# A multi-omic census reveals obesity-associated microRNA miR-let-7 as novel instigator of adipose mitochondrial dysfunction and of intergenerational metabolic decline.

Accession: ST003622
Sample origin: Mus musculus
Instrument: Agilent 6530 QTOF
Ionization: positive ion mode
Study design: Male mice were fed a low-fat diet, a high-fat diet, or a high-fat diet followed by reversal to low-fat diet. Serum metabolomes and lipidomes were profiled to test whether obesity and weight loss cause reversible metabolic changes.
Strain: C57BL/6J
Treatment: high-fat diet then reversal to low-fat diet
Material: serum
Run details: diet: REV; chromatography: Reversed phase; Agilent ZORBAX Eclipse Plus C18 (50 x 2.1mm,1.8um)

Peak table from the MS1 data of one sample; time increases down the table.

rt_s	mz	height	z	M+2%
119	470.189	9.6e2	-	-
119	347.150	7.2e2	-	-
119	232.027	2.3e3	-	-
119	418.251	1.7e3	-	-
119	363.121	8.4e2	-	-
119	221.998	8.0e2	-	-
119	156.044	1.2e3	-	-
119	179.989	8.9e2	-	-
120	504.260	1.3e3	-	-
120	167.011	7.4e2	-	-
120	349.109	1.1e3	-	-
120	220.078	7.5e2	-	-
120	505.260	7.1e2	-	-
120	193.096	8.9e2	-	-
120	273.048	7.3e2	-	-
120	333.163	7.2e2	-	-
120	404.139	7.0e2	-	-
121	251.064	2.1e3	-	-
121	99.044	9.7e2	-	-
121	252.633	8.7e2	-	-
121	113.035	2.6e3	-	-
121	117.054	1.5e3	-	-
122	223.988	1.1e3	-	-
122	340.157	8.3e2	-	-
122	428.079	1.4e3	-	-
122	195.993	9.4e2	-	-
122	135.002	6.9e2	-	-
123	316.137	2.9e3	1	-
123	314.134	1.3e3	-	-
123	154.973	8.6e2	-	-
123	72.081	7.6e2	-	-
123	223.069	2.6e3	-	-
123	147.108	1.1e3	-	-
123	174.124	1.1e3	-	-
123	184.986	1.1e3	-	-
123	124.085	7.0e2	-	-
124	136.055	3.4e3	-	-
124	196.095	1.1e3	-	-
124	234.133	9.9e2	-	-
124	174.956	9.7e2	-	-
